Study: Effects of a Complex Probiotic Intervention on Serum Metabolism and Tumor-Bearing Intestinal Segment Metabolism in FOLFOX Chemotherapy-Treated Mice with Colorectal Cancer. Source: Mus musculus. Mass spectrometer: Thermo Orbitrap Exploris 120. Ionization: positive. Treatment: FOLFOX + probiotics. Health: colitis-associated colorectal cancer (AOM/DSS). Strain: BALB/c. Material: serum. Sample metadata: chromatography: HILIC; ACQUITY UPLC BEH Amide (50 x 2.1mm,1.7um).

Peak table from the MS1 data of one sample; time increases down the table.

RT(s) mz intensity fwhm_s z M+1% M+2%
181 205.121 2.6e5 3 - - -
181 313.900 2.4e5 6 - - -
181 145.050 2.3e5 3 - - -
181 201.934 2.2e5 6 - - -
181 249.964 1.6e5 3 - - -
181 195.881 1.5e5 7 - - -
181 321.131 9.9e4 8 - - -
182 397.114 1.9e6 3 - - -
182 294.929 1.1e6 6 1 9 16
182 389.952 9.0e5 3 - - -
182 279.110 8.3e5 3 - - -
182 278.952 7.5e5 6 1 17 27
182 495.091 7.4e5 3 - - -
182 291.975 6.3e5 3 - - -
182 429.887 3.7e5 3 - - -
182 487.930 3.4e5 3 - - -
182 350.896 3.3e5 6 - - -
182 391.950 2.9e5 3 - - -
182 112.896 2.9e5 6 - - -
182 347.941 2.7e5 3 - - -
182 226.105 2.7e5 3 - - -
182 474.906 2.5e5 4 - - -
182 399.112 2.4e5 3 - - -
182 312.902 2.4e5 6 - - -
182 411.877 2.3e5 5 1 42 -
182 374.809 2.3e5 3 - - -
182 182.058 2.2e5 3 - - -
182 527.865 1.6e5 3 - - -
182 410.879 1.5e5 4 - - -
182 257.993 1.5e5 3 - - -
182 220.941 1.4e5 4 - - -
182 178.951 1.4e5 3 - - -
182 122.924 1.4e5 4 - - -
182 114.893 1.3e5 4 - - -
182 376.788 1.3e5 6 - - -
182 314.897 1.2e5 5 - - -
182 636.719 1.1e5 4 - - -
182 586.785 1.1e5 3 - - -
182 314.845 1.0e5 5 - - -
182 591.387 9.3e4 6 - - -
182 612.677 9.1e4 4 - - -
182 141.913 7.5e4 5 - - -
182 605.403 7.0e4 6 - - -
182 568.783 2.5e6 3 1 11 41
182 666.761 2.3e6 3 - - -
182 96.928 2.3e6 5 - - -
182 330.819 1.6e6 4 - - -
182 486.838 1.6e6 3 - - -
182 428.796 1.5e6 3 - - -
182 764.738 1.3e6 3 - - -
182 192.907 1.3e6 3 - - -
182 412.764 1.3e6 5 - - -
182 724.802 1.2e6 3 - - -
182 392.906 1.1e6 4 1 11 23
182 628.802 1.0e6 3 - - -
182 316.920 1.0e6 4 - - -
182 584.815 9.3e5 3 - - -
182 668.760 9.1e5 3 - - -
182 180.872 8.4e5 5 - - -
182 608.718 8.2e5 3 - - -
182 336.890 8.2e5 3 - - -
182 472.785 7.9e5 3 - - -
182 218.943 7.6e5 5 - - -
182 488.836 7.3e5 3 - - -
182 376.929 7.0e5 5 1 20 33
182 526.773 6.8e5 3 - - -
182 668.738 6.5e5 3 - - -
182 510.742 6.5e5 3 - - -
182 430.794 6.4e5 3 - - -
182 806.651 6.4e5 3 - - -
182 630.784 6.0e5 3 - - -
182 414.763 5.9e5 5 - - -
182 139.915 5.8e5 5 - - -
182 593.069 5.5e5 3 - - -
182 414.897 5.3e5 3 - - -
182 706.696 5.3e5 3 - - -
182 586.813 5.3e5 3 - - -
182 274.852 5.3e5 3 - - -
182 624.751 5.2e5 3 - - -
182 768.701 5.0e5 2 - - -
182 570.761 4.8e5 3 - - -
182 610.719 4.7e5 3 - - -
182 238.913 4.7e5 3 - - -
182 532.846 4.6e5 3 - - -
182 490.884 4.5e5 4 - - -
182 512.874 4.5e5 3 - - -
182 166.951 4.4e5 4 - - -
182 808.639 3.8e5 3 - - -
182 670.720 3.7e5 3 - - -
182 530.825 3.6e5 3 - - -
182 474.784 3.5e5 3 - - -
182 770.682 3.4e5 3 - - -
182 632.762 3.3e5 3 - - -
182 474.803 3.1e5 3 - - -
182 708.678 2.9e5 3 - - -
182 454.833 2.9e5 3 - - -
182 140.936 2.8e5 4 - - -
182 512.740 2.8e5 3 - - -
182 388.861 2.8e5 3 - - -
182 520.037 2.7e5 3 - - -
182 194.905 2.6e5 3 - - -
182 356.855 2.6e5 3 - - -
182 288.027 2.6e5 3 - - -
182 376.825 2.5e5 3 - - -
182 237.892 2.4e5 4 - - -
182 274.910 2.3e5 4 - - -
182 650.787 2.3e5 3 - - -
182 572.764 2.2e5 3 - - -
182 566.708 2.2e5 3 - - -
182 434.867 2.2e5 3 - - -
182 552.810 2.1e5 3 - - -
182 473.781 2.1e5 3 - - -
182 531.824 2.1e5 3 - - -
182 318.878 2.0e5 3 - - -
182 318.918 2.0e5 3 - - -
182 550.676 1.9e5 4 - - -
182 588.860 1.7e5 3 - - -
182 532.824 1.7e5 3 - - -
182 334.873 1.7e5 3 - - -
182 221.957 1.7e5 6 - - -
182 294.879 1.7e5 3 - - -
182 416.895 1.6e5 3 - - -
182 492.882 1.5e5 3 - - -
182 514.872 1.5e5 3 - - -
182 468.731 1.5e5 4 - - -
182 422.059 1.4e5 3 - - -
182 433.846 1.4e5 3 - - -
182 612.816 1.4e5 3 - - -
182 572.883 1.4e5 3 - - -
182 77.927 1.3e5 3 - - -
182 335.868 1.3e5 3 - - -
182 710.660 1.3e5 3 - - -
182 574.717 1.3e5 4 - - -
182 375.804 1.2e5 3 - - -
182 908.596 1.2e5 3 - - -
182 293.858 1.2e5 3 - - -
182 614.813 1.2e5 3 - - -
182 432.792 1.1e5 3 - - -
182 416.761 1.1e5 3 - - -
182 476.904 1.1e5 3 - - -
182 98.926 9.6e4 5 - - -
182 476.763 9.5e4 3 - - -
182 178.863 8.6e4 3 - - -
182 225.970 7.9e4 4 - - -
183 387.936 1.3e6 3 - - -
183 205.998 1.2e6 3 - - -
183 130.086 1.1e6 3 - - -
183 84.911 1.1e6 4 - - -
183 289.959 6.9e5 3 - - -
183 485.913 5.1e5 3 - - -
183 86.909 4.5e5 5 - - -
183 401.952 4.2e5 3 - - -
183 345.926 3.3e5 2 - - -
183 427.872 3.0e5 2 - - -
183 389.935 2.7e5 3 - - -
183 300.121 2.3e5 3 - - -
183 572.741 2.1e5 3 - - -
183 474.764 1.9e5 4 - - -
183 634.741 1.7e5 3 - - -
183 610.695 1.6e5 3 - - -
183 247.949 1.6e5 3 - - -
183 208.014 1.5e5 4 - - -
183 317.115 1.5e5 7 - - -
183 672.698 1.5e5 4 - - -
183 431.770 1.4e5 5 - - -
183 512.720 1.3e5 4 - - -
183 276.832 1.3e5 6 - - -
183 648.652 1.2e5 3 - - -
183 276.850 1.1e5 3 - - -
183 534.296 1.1e5 8 - - -
183 362.905 1.0e5 3 - - -
183 503.335 8.6e4 6 - - -
183 509.854 8.2e4 3 - - -
183 365.157 8.0e4 8 - - -
183 494.767 7.9e4 3 - - -
183 334.815 7.2e4 3 - - -
183 774.636 7.1e4 4 - - -
183 334.919 6.5e4 7 - - -
183 374.750 6.2e4 5 - - -
184 314.787 2.0e6 6 - - -
184 232.842 7.9e5 6 - - -
184 316.785 7.1e5 6 - - -
184 414.744 2.7e5 6 - - -
184 140.047 1.4e5 4 - - -
184 796.525 1.3e5 6 - - -
184 674.677 1.3e5 4 - - -
184 396.790 1.2e5 6 - - -
184 318.783 1.1e5 5 - - -
184 432.841 1.1e5 6 - - -
184 333.793 9.9e4 7 - - -
184 370.754 7.2e5 6 - - -
184 160.901 7.0e5 8 - - -
184 360.995 5.7e5 2 - - -
184 372.752 3.2e5 6 - - -
184 514.699 2.3e5 6 - - -
184 452.700 2.2e5 6 - - -
184 576.698 1.9e5 6 - - -
184 638.699 1.6e5 6 - - -
184 415.739 1.6e5 7 - - -
184 476.744 1.4e5 6 - - -
